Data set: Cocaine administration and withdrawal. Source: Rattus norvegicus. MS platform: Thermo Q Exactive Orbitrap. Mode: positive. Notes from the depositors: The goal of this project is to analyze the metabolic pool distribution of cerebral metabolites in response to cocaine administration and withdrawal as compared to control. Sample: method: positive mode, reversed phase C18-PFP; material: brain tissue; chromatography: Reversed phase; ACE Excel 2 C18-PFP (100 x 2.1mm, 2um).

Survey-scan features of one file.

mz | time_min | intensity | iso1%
613.7 | 2.98 | 1.2e5 | 60
734.6 | 2.98 | 1.1e5 | -
142.2 | 2.98 | 1.1e5 | -
663.4 | 2.98 | 8.2e4 | 62
666.1 | 2.98 | 5.9e4 | -
918.1 | 2.98 | 5.0e4 | -
661.2 | 2.98 | 4.7e4 | -
506.3 | 2.98 | 4.6e4 | -
814.4 | 2.98 | 4.6e4 | -
672.2 | 2.98 | 4.5e4 | -
748.9 | 2.98 | 4.5e4 | -
893.1 | 2.98 | 4.3e4 | -
630.7 | 2.98 | 4.2e4 | 50
675.1 | 2.98 | 4.2e4 | -
415.4 | 2.98 | 4.2e4 | -
901.9 | 2.98 | 4.1e4 | -
886.4 | 2.98 | 3.8e4 | -
698.7 | 2.98 | 3.7e4 | -
731.5 | 2.98 | 3.5e4 | 70
784.0 | 2.98 | 3.5e4 | -
844.9 | 2.98 | 3.1e4 | -
759.6 | 2.98 | 2.9e4 | -
509.9 | 2.98 | 2.9e4 | -
937.7 | 2.98 | 2.7e4 | -
816.6 | 2.98 | 8.9e4 | -
653.6 | 2.98 | 8.7e4 | -
651.5 | 2.98 | 7.9e4 | -
605.5 | 2.98 | 6.1e4 | -
511.8 | 2.98 | 5.6e4 | -
652.3 | 2.98 | 5.5e4 | -
640.9 | 2.98 | 5.5e4 | -
917.6 | 2.98 | 5.5e4 | -
845.7 | 2.98 | 5.2e4 | -
679.9 | 2.98 | 5.2e4 | -
930.7 | 2.98 | 4.6e4 | -
446.3 | 2.98 | 4.0e4 | -
556.1 | 2.98 | 3.7e4 | -
643.8 | 2.98 | 3.6e4 | -
861.1 | 2.98 | 3.5e4 | 54
659.2 | 2.98 | 3.5e4 | -
607.7 | 2.98 | 3.3e4 | -
831.9 | 2.98 | 3.2e4 | -
650.2 | 2.98 | 3.0e4 | -
612.4 | 2.99 | 1.1e5 | -
817.0 | 2.99 | 1.0e5 | -
613.2 | 2.99 | 1.0e5 | -
601.6 | 2.99 | 9.1e4 | 45
233.2 | 2.99 | 7.2e4 | -
657.2 | 2.99 | 7.1e4 | -
740.6 | 2.99 | 5.8e4 | -
210.0 | 2.99 | 5.4e4 | -
615.3 | 2.99 | 5.1e4 | -
852.8 | 2.99 | 5.1e4 | -
741.6 | 2.99 | 4.6e4 | -
806.2 | 2.99 | 4.4e4 | -
870.9 | 2.99 | 3.8e4 | 82
624.7 | 2.99 | 3.8e4 | -
610.6 | 2.99 | 3.8e4 | -
713.3 | 2.99 | 3.7e4 | -
882.3 | 2.99 | 3.6e4 | -
700.7 | 2.99 | 3.4e4 | -
904.4 | 2.99 | 2.9e4 | -
821.6 | 2.99 | 2.8e4 | -
943.9 | 2.99 | 2.8e4 | -
986.4 | 2.99 | 2.7e4 | -
580.0 | 3.00 | 7.9e4 | 37
721.8 | 3.00 | 4.6e4 | -
927.6 | 3.00 | 4.6e4 | -
869.1 | 3.00 | 4.6e4 | 70
969.7 | 3.00 | 4.5e4 | -
556.9 | 3.00 | 4.4e4 | -
597.5 | 3.00 | 4.1e4 | -
602.1 | 3.00 | 4.1e4 | -
696.7 | 3.00 | 4.1e4 | -
876.1 | 3.00 | 4.0e4 | -
802.3 | 3.00 | 3.8e4 | -
671.2 | 3.00 | 3.7e4 | -
718.3 | 3.00 | 3.5e4 | -
883.3 | 3.00 | 3.4e4 | -
632.7 | 3.00 | 9.0e4 | 37
843.1 | 3.00 | 7.3e4 | 38
742.5 | 3.00 | 5.6e4 | -
477.7 | 3.00 | 4.6e4 | -
669.3 | 3.00 | 4.5e4 | -
809.2 | 3.00 | 4.2e4 | -
917.3 | 3.00 | 3.7e4 | -
730.4 | 3.00 | 3.6e4 | -
469.3 | 3.00 | 3.4e4 | -
623.7 | 3.00 | 3.3e4 | -
768.0 | 3.00 | 3.1e4 | -
723.5 | 3.01 | 1.0e5 | -
800.1 | 3.01 | 9.0e4 | -
722.4 | 3.01 | 8.5e4 | -
682.2 | 3.01 | 8.4e4 | -
696.2 | 3.01 | 7.2e4 | 55
716.3 | 3.01 | 5.3e4 | -
714.1 | 3.01 | 3.6e4 | -
578.6 | 3.01 | 2.9e4 | -
685.3 | 3.02 | 5.0e4 | -
352.3 | 3.02 | 4.4e4 | -
